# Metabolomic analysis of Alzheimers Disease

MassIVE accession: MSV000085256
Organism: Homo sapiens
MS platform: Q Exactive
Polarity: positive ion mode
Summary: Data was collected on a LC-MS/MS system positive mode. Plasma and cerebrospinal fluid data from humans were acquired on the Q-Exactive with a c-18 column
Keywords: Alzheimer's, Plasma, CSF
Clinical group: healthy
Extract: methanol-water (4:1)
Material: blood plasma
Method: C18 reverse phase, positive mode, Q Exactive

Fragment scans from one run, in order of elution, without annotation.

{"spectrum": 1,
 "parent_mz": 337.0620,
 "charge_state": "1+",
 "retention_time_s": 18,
 "mass_to_charge": [62.9825, 80.9485, 132.0034, 138.0526, 146.0190, 160.0347, 164.0294, 175.0455, 178.0088, 203.0768, 204.0245, 217.0561, 221.0876, 233.0509, 247.0666, 261.0460, 279.0565, 337.0620],
 "height": [3, 5, 16, 6, 5, 3, 3, 8, 5, 13, 27, 6, 5, 6, 6, 4, 17, 100]}

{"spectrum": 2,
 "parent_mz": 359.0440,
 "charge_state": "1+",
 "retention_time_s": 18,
 "mass_to_charge": [62.9825, 96.9223, 132.0034, 134.0190, 138.0527, 146.0189, 160.0346, 189.0614, 199.9907, 204.0245, 226.0062, 255.0329, 257.0485, 269.0485, 287.0591, 301.0386, 315.0539, 359.0439],
 "height": [7, 2, 8, 4, 4, 4, 2, 2, 17, 12, 3, 8, 7, 50, 15, 13, 5, 100]}

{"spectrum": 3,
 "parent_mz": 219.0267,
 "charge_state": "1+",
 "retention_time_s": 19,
 "mass_to_charge": [62.9826, 80.9487, 82.9456, 85.0291, 86.0324, 86.9935, 90.9773, 98.9760, 116.9865, 134.9965, 159.0508, 172.9530, 177.0613],
 "height": [5, 4, 100, 5, 3, 2, 29, 6, 6, 3, 23, 2, 13]}

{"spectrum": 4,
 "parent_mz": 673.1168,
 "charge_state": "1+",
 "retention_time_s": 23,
 "mass_to_charge": [132.0038, 182.0426, 199.9912, 203.0766, 204.0248, 217.0564, 221.0876, 247.0671, 255.0339, 279.0557, 315.0801, 323.0209, 337.0625, 359.0448, 381.0262, 673.1177],
 "height": [3, 2, 7, 5, 9, 2, 2, 4, 2, 5, 69, 3, 100, 3, 36, 5]}

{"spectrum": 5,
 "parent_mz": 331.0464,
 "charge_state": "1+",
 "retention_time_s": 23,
 "mass_to_charge": [56.9656, 125.1076, 142.0177, 164.0231, 181.0650, 199.0757, 200.0234, 201.0549, 211.0693, 211.1053, 217.0862, 225.0549, 243.0656, 261.0761, 269.0447, 287.0553, 305.0659, 331.0487],
 "height": [31, 12, 8, 11, 12, 24, 7, 9, 9, 7, 9, 69, 65, 15, 39, 100, 37, 83]}

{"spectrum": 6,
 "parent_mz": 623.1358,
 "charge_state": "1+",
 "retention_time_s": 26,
 "mass_to_charge": [199.0755, 225.0548, 243.0654, 261.0760, 269.0445, 287.0552, 305.0660, 331.0452, 349.0560],
 "height": [4, 15, 18, 5, 10, 44, 16, 100, 4]}

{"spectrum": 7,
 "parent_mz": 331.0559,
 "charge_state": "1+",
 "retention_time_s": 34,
 "mass_to_charge": [56.9656, 125.1077, 142.0179, 144.0332, 164.0231, 181.0648, 199.0756, 200.0229, 201.0550, 217.0861, 225.0549, 231.0657, 243.0654, 261.0762, 269.0447, 287.0552, 305.0657, 331.0521],
 "height": [20, 8, 5, 4, 8, 7, 18, 5, 5, 8, 42, 5, 45, 10, 25, 69, 24, 100]}

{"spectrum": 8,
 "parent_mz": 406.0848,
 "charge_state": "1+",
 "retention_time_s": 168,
 "mass_to_charge": [65.0757, 69.0705, 72.9448, 110.9758, 128.9868, 146.9971, 176.9231, 192.9486, 210.9588, 228.9694, 246.9802, 321.0677, 339.0789, 365.0561, 383.0683, 401.0837],
 "height": [4, 5, 4, 5, 7, 6, 4, 5, 65, 100, 9, 22, 60, 11, 27, 6]}

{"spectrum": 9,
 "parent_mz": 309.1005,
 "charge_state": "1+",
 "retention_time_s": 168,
 "mass_to_charge": [55.0550, 69.0707, 111.1175, 129.9376],
 "height": [10, 100, 13, 5]}

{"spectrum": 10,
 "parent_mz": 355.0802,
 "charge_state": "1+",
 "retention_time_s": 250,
 "mass_to_charge": [62.9826, 135.1172, 163.1122, 198.9650, 227.1278, 242.9547, 311.0901, 355.0803],
 "height": [38, 4, 4, 100, 7, 13, 71, 90]}

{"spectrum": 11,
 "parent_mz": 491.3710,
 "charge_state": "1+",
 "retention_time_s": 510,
 "mass_to_charge": [62.0843, 211.1308, 239.1617, 275.1982, 303.2291, 425.3402, 491.3706],
 "height": [2, 32, 22, 8, 4, 3, 100]}

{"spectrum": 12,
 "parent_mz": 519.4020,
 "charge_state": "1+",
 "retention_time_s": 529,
 "mass_to_charge": [58.9754, 81.0711, 95.0863, 109.1024, 239.1621, 265.1782, 288.9636, 303.2303, 519.4022],
 "height": [2, 3, 5, 3, 100, 3, 3, 16, 61]}

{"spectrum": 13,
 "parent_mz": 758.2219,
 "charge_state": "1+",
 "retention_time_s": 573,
 "mass_to_charge": [73.0477, 91.0580, 149.0451, 167.0556, 221.0845, 225.0430, 227.0224, 239.0953, 281.0504, 283.0315, 285.0113, 299.0621, 344.9788, 355.0707, 359.0285, 415.0383, 429.0889, 503.1037],
 "height": [16, 51, 13, 49, 7, 23, 3, 29, 11, 5, 9, 100, 12, 14, 36, 8, 7, 4]}

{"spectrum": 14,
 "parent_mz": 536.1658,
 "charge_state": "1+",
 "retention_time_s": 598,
 "mass_to_charge": [73.0476, 91.0580, 149.0450, 167.0556, 221.0844, 223.0634, 225.0428, 239.0952, 281.0510, 283.0308, 299.0618, 344.9769, 359.0290, 415.0369, 503.1078],
 "height": [6, 20, 13, 37, 3, 5, 5, 9, 11, 5, 100, 14, 10, 11, 2]}

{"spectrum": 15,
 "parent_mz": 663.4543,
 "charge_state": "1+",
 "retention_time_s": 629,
 "mass_to_charge": [57.0708, 147.1173, 251.0473, 307.1104, 327.0785, 383.1409, 439.2036, 495.2663, 551.3289, 607.3923],
 "height": [18, 2, 3, 2, 32, 51, 70, 100, 43, 17]}

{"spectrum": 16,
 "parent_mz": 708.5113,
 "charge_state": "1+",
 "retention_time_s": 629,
 "mass_to_charge": [57.0708, 327.0791, 383.1412, 384.1421, 439.2039, 440.2021, 463.4876, 495.2662, 496.2721, 497.2724, 551.3288, 607.3903, 609.3929, 663.4567],
 "height": [13, 11, 35, 2, 58, 3, 2, 100, 4, 4, 45, 33, 3, 16]}

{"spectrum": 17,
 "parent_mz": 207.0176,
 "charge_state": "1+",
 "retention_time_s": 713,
 "mass_to_charge": [115.9644, 116.9722, 133.9748, 156.9908, 165.9911, 184.0017],
 "height": [100, 7, 45, 6, 7, 13]}

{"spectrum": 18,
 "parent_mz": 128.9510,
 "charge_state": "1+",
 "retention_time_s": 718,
 "mass_to_charge": [59.9311, 76.0021, 77.0017, 85.0075, 86.0070, 94.0128, 95.0124, 97.0161, 111.9689, 118.9677, 120.9652, 122.0197],
 "height": [32, 4, 6, 100, 47, 12, 5, 5, 12, 33, 5, 31]}
